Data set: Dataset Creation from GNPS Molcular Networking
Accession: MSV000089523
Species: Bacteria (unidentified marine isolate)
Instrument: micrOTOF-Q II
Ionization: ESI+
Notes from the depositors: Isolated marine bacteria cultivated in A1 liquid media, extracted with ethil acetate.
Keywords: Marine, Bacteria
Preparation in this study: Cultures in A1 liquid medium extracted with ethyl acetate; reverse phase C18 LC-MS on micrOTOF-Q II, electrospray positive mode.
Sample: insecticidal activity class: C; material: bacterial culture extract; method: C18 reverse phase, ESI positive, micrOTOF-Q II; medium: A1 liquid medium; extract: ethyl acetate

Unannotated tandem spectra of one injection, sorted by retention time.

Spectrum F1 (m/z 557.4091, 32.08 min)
{"mz_values": [89.054, 111.113, 117.088, 133.084, 177.109, 265.163, 269.274, 283.169, 309.187, 313.306, 327.192, 353.219, 357.334, 358.336, 397.241, 419.372, 428.257, 459.276, 503.300, 547.331, 554.542, 555.547],
 "intensity_values": [867, 993, 2208, 10000, 1522, 2144, 858, 1483, 2448, 3420, 1544, 2322, 3306, 906, 1630, 855, 1117, 951, 1117, 1626, 2249, 1973]}

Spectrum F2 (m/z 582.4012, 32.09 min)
{"mz_values": [89.055, 97.096, 111.117, 117.088, 131.069, 133.084, 134.087, 177.116, 265.165, 283.177, 309.189, 313.306, 314.310, 327.199, 353.217, 357.331, 358.340, 377.212, 397.243, 441.264, 459.283, 547.329],
 "intensity_values": [997, 490, 553, 2051, 776, 10000, 912, 991, 839, 688, 1176, 2046, 746, 654, 1256, 1541, 809, 539, 806, 505, 517, 573]}

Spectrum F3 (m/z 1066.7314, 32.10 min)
{"mz_values": [340.262, 342.198, 343.203, 368.274, 369.278, 455.282, 456.282, 473.297, 481.364, 482.364, 586.378, 594.447, 595.447, 699.464, 700.458, 701.467, 707.526, 708.526, 935.645, 936.636, 1048.711, 1066.730],
 "intensity_values": [718, 3464, 628, 8882, 1731, 6001, 1060, 1030, 4797, 1664, 844, 1548, 696, 10000, 4565, 967, 2452, 1467, 1982, 767, 746, 6328]}

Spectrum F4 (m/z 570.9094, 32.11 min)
{"mz_values": [111.139, 123.074, 263.121, 287.178, 310.199, 315.273, 327.208, 333.199, 349.246, 357.343, 371.226, 383.236, 442.271, 457.387, 461.287, 506.380, 530.441, 537.447, 551.446, 552.441, 553.313, 568.456],
 "intensity_values": [1274, 1405, 1830, 1635, 1274, 1307, 1438, 1569, 1929, 2517, 10000, 1372, 1765, 1438, 1372, 1372, 1372, 1340, 2026, 1602, 1340, 1536]}

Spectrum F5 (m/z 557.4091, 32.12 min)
{"mz_values": [89.054, 97.096, 111.114, 117.087, 133.084, 134.087, 177.111, 265.165, 269.279, 283.173, 309.190, 313.307, 314.315, 327.194, 353.219, 357.333, 358.340, 397.242, 428.260, 441.264, 503.300, 547.325],
 "intensity_values": [1137, 724, 697, 2446, 10000, 715, 1276, 1445, 597, 753, 1882, 2917, 531, 553, 1425, 2205, 612, 897, 646, 776, 970, 1315]}

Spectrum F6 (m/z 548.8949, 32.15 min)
{"mz_values": [89.058, 95.079, 133.079, 136.108, 137.124, 296.319, 297.275, 298.347, 299.351, 309.198, 312.357, 313.300, 314.311, 329.172, 372.221, 377.228, 403.223, 459.259, 529.376, 531.284, 535.463, 546.612],
 "intensity_values": [2723, 2933, 4923, 2776, 2252, 4294, 2513, 10000, 3771, 2933, 2408, 3089, 3612, 3246, 2462, 2723, 2723, 3036, 3981, 2462, 3612, 2723]}

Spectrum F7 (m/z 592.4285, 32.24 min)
{"mz_values": [95.080, 97.096, 109.099, 111.116, 113.055, 117.087, 131.068, 133.085, 265.158, 277.285, 295.299, 309.190, 327.201, 339.327, 353.210, 354.219, 383.354, 384.347, 397.246, 450.271, 458.782, 547.333],
 "intensity_values": [4126, 3303, 2659, 3347, 1307, 2520, 1873, 10000, 1455, 1279, 1339, 3386, 2070, 4456, 2405, 1144, 3835, 1180, 1912, 1355, 1276, 1915]}

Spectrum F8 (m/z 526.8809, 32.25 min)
{"mz_values": [111.112, 282.250, 283.182, 283.257, 288.998, 300.973, 311.201, 315.282, 327.187, 374.313, 374.429, 398.752, 417.256, 424.942, 431.392, 460.326, 507.382, 509.434, 523.608, 524.628, 524.771, 525.282],
 "intensity_values": [3428, 2428, 3928, 3215, 1428, 928, 2214, 10000, 2930, 2786, 928, 1000, 1929, 1285, 1357, 1357, 1357, 2428, 1214, 3928, 2856, 1714]}

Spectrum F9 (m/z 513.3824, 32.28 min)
{"mz_values": [89.061, 95.073, 97.105, 133.085, 267.190, 269.277, 287.171, 318.200, 327.215, 340.196, 353.214, 354.227, 371.232, 372.232, 397.257, 415.260, 419.383, 420.355, 442.277, 459.284, 471.123, 473.103],
 "intensity_values": [2661, 2217, 1675, 10000, 2365, 2808, 3989, 2118, 2957, 2316, 6748, 1724, 2463, 1970, 1970, 1823, 1871, 1724, 2217, 1774, 1970, 2365]}

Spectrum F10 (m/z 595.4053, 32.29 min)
{"mz_values": [95.080, 96.087, 97.098, 109.094, 111.110, 117.096, 133.083, 283.173, 295.289, 309.194, 310.315, 339.317, 378.215, 383.355, 393.218, 397.242, 438.236, 450.761, 459.267, 503.311, 574.360, 577.445],
 "intensity_values": [7314, 4189, 4744, 6006, 7114, 2451, 10000, 7749, 2292, 5967, 2253, 3123, 2332, 2253, 5811, 2292, 4031, 3635, 4111, 2964, 2213, 2805]}

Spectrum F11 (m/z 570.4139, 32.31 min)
{"mz_values": [93.067, 95.083, 97.114, 109.102, 133.079, 263.150, 285.271, 309.185, 326.215, 328.215, 343.301, 353.219, 372.242, 383.355, 415.255, 416.278, 459.291, 533.482, 547.302, 552.442, 560.367, 568.315],
 "intensity_values": [5439, 9707, 7061, 7500, 10000, 8823, 4707, 4707, 4412, 7793, 5000, 4707, 7207, 10000, 5000, 6030, 5737, 5439, 7061, 4707, 4412, 4707]}

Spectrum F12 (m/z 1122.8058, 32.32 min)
{"mz_values": [95.076, 97.095, 109.108, 117.099, 125.128, 133.063, 151.188, 193.106, 296.294, 350.185, 351.185, 395.197, 584.683, 633.689, 925.804, 953.367, 1077.665, 1105.734, 1106.812, 1116.913, 1118.704, 1122.798],
 "intensity_values": [445, 679, 445, 843, 410, 410, 398, 433, 375, 691, 211, 562, 621, 293, 187, 199, 293, 445, 433, 222, 304, 10000]}

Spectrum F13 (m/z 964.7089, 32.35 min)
{"mz_values": [117.099, 133.088, 134.086, 313.302, 347.239, 357.344, 371.232, 436.462, 442.292, 722.973, 797.548, 811.519, 948.668, 949.680, 957.948, 959.219, 960.249, 960.830, 961.108, 961.290, 961.501, 964.703],
 "intensity_values": [1000, 735, 1041, 816, 939, 367, 714, 408, 592, 286, 673, 878, 1775, 1143, 531, 428, 224, 531, 592, 245, 265, 10000]}

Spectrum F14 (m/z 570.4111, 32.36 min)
{"mz_values": [162.118, 267.241, 281.694, 309.187, 329.310, 339.320, 349.189, 384.346, 397.230, 428.259, 433.327, 442.401, 459.341, 471.422, 486.343, 503.309, 512.501, 515.422, 521.314, 547.356, 547.502, 549.312],
 "intensity_values": [8647, 5767, 3513, 8110, 3875, 10000, 6484, 4775, 3694, 3513, 3604, 3784, 3513, 4143, 3694, 8740, 4504, 8647, 3694, 5137, 3784, 3694]}

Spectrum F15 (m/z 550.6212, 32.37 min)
{"mz_values": [95.080, 109.099, 111.118, 296.331, 297.327, 298.343, 299.349, 300.341, 309.178, 309.266, 346.281, 362.150, 383.343, 406.772, 453.552, 462.361, 489.360, 494.370, 519.378, 548.292, 548.576, 550.624],
 "intensity_values": [81, 72, 91, 237, 96, 1212, 192, 68, 68, 76, 72, 79, 115, 89, 70, 72, 78, 74, 79, 74, 91, 10000]}

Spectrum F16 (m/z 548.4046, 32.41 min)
{"mz_values": [95.076, 97.093, 109.096, 111.119, 117.090, 125.132, 131.073, 133.086, 265.162, 277.285, 296.328, 298.342, 299.343, 309.193, 327.192, 339.326, 353.216, 383.350, 397.248, 406.242, 415.244, 503.315],
 "intensity_values": [1027, 1616, 1100, 1089, 928, 782, 928, 5166, 2054, 939, 1251, 10000, 1658, 1293, 1632, 1345, 1465, 1392, 829, 1559, 1246, 1132]}

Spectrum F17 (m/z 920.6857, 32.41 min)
{"mz_values": [117.086, 327.115, 350.751, 359.356, 377.364, 419.378, 441.255, 486.306, 508.415, 527.047, 669.388, 679.408, 750.673, 807.005, 860.624, 873.127, 904.646, 905.656, 905.901, 906.669, 916.333, 917.905],
 "intensity_values": [1114, 803, 751, 699, 1036, 984, 777, 1321, 1191, 751, 777, 648, 881, 725, 1373, 1373, 2954, 10000, 1554, 1683, 1140, 699]}

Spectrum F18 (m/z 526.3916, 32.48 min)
{"mz_values": [95.079, 97.099, 109.100, 111.115, 117.090, 133.085, 265.162, 283.173, 309.189, 327.202, 339.323, 353.216, 371.227, 383.355, 384.234, 397.235, 415.250, 441.276, 445.384, 459.273, 503.299, 523.591],
 "intensity_values": [2510, 3186, 2590, 3645, 1510, 10000, 1616, 1278, 3013, 1920, 983, 1697, 882, 2147, 1338, 1962, 1840, 970, 1401, 1735, 2595, 886]}

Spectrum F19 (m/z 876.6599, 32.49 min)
{"mz_values": [89.071, 97.111, 111.112, 133.085, 270.697, 313.303, 314.313, 372.234, 471.112, 472.098, 503.151, 515.817, 636.399, 640.525, 709.949, 772.570, 795.207, 860.636, 860.846, 861.637, 862.643, 876.671],
 "intensity_values": [705, 748, 1094, 2764, 849, 1885, 1539, 720, 2864, 806, 691, 863, 691, 792, 777, 820, 978, 9956, 1395, 10000, 2820, 2764]}

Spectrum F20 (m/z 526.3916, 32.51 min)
{"mz_values": [89.054, 95.079, 97.094, 109.102, 111.114, 133.084, 134.088, 177.113, 265.161, 283.173, 285.276, 295.293, 309.189, 327.199, 339.324, 353.218, 383.350, 384.228, 397.247, 415.245, 459.283, 503.306],
 "intensity_values": [1672, 3452, 2507, 1439, 3545, 10000, 1416, 1296, 1484, 1292, 1724, 1388, 2281, 1906, 2559, 1865, 1792, 1479, 1433, 2053, 3179, 3015]}

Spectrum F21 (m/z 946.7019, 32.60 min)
{"mz_values": [95.081, 97.088, 109.104, 110.105, 111.146, 117.087, 125.130, 133.085, 134.086, 161.119, 327.326, 338.293, 353.217, 384.346, 397.253, 485.312, 505.860, 681.388, 842.593, 930.679, 931.676, 932.665],
 "intensity_values": [1991, 1946, 1163, 1902, 1857, 4185, 2527, 9282, 2908, 2192, 1186, 1432, 1387, 1969, 1499, 1521, 1230, 1343, 1208, 10000, 7783, 4407]}

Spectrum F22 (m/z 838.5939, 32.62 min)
{"mz_values": [93.987, 115.073, 117.952, 280.213, 291.199, 300.999, 329.255, 349.270, 387.211, 407.295, 408.457, 481.367, 542.579, 550.396, 554.876, 748.875, 771.740, 773.545, 795.514, 823.534, 836.274, 838.586],
 "intensity_values": [167, 558, 158, 417, 283, 350, 475, 275, 192, 250, 292, 267, 417, 208, 283, 225, 300, 208, 283, 308, 192, 10000]}

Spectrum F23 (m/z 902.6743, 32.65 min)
{"mz_values": [97.093, 103.863, 117.086, 125.162, 133.083, 339.338, 367.264, 384.348, 397.237, 398.241, 489.560, 605.559, 636.385, 664.901, 674.479, 843.588, 886.641, 887.659, 888.645, 888.855, 889.645, 899.821],
 "intensity_values": [1542, 2467, 3083, 2335, 3347, 2732, 2026, 3303, 1498, 1763, 1454, 1410, 1674, 1674, 1630, 1454, 7886, 10000, 3877, 2556, 1542, 1586]}

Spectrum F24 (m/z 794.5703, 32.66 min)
{"mz_values": [287.127, 309.293, 377.374, 394.957, 442.125, 530.402, 544.702, 575.017, 607.210, 617.522, 618.837, 632.438, 661.475, 667.439, 702.791, 705.475, 706.508, 760.475, 765.672, 780.328, 789.439, 794.563],
 "intensity_values": [94, 99, 123, 107, 97, 75, 56, 86, 105, 59, 94, 91, 59, 80, 56, 107, 94, 113, 80, 56, 139, 10000]}

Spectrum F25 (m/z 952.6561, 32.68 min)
{"mz_values": [370.116, 512.527, 516.154, 541.840, 546.010, 629.463, 765.527, 765.820, 880.596, 880.815, 886.659, 948.717, 952.649],
 "intensity_values": [8887, 7554, 6001, 2222, 6001, 1111, 7109, 1111, 3777, 1777, 3999, 2000, 10000]}

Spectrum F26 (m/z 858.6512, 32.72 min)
{"mz_values": [95.080, 109.099, 131.068, 133.079, 265.153, 310.211, 339.325, 383.353, 384.341, 398.227, 441.253, 485.285, 548.399, 591.371, 746.995, 841.625, 841.959, 842.628, 843.621, 844.640, 845.640, 858.653],
 "intensity_values": [650, 1586, 532, 1675, 818, 690, 1290, 926, 828, 660, 660, 542, 926, 857, 562, 1813, 739, 10000, 3979, 1015, 611, 7065]}

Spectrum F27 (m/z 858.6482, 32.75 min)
{"mz_values": [95.085, 96.082, 97.095, 109.109, 111.115, 123.112, 133.084, 135.092, 295.293, 309.183, 339.326, 340.324, 353.211, 354.219, 383.350, 591.369, 592.356, 841.626, 842.627, 843.623, 844.641, 858.646],
 "intensity_values": [653, 441, 746, 632, 1135, 378, 2405, 368, 389, 410, 829, 1021, 550, 482, 539, 684, 1089, 1477, 10000, 3889, 560, 7495]}

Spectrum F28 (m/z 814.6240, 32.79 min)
{"mz_values": [95.082, 97.095, 109.101, 111.119, 117.084, 133.086, 309.184, 339.322, 340.326, 371.219, 383.348, 397.238, 441.269, 442.272, 485.309, 547.331, 754.562, 797.599, 798.598, 799.606, 800.617, 814.622],
 "intensity_values": [184, 189, 224, 184, 111, 528, 173, 278, 164, 96, 313, 219, 112, 155, 102, 239, 119, 1649, 3115, 1143, 220, 10000]}

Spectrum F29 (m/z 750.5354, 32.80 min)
{"mz_values": [273.198, 713.459, 730.576, 747.587, 748.041, 748.165, 748.506, 750.536],
 "intensity_values": [121, 508, 300, 795, 133, 118, 2959, 10000]}

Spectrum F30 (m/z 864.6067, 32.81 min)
{"mz_values": [122.992, 342.331, 347.205, 354.091, 383.943, 399.118, 413.672, 434.142, 696.522, 765.838, 797.581, 853.794, 860.535, 861.090, 864.619],
 "intensity_values": [4460, 3379, 6079, 3784, 1621, 6758, 2568, 676, 676, 1351, 4729, 4324, 1351, 1081, 10000]}
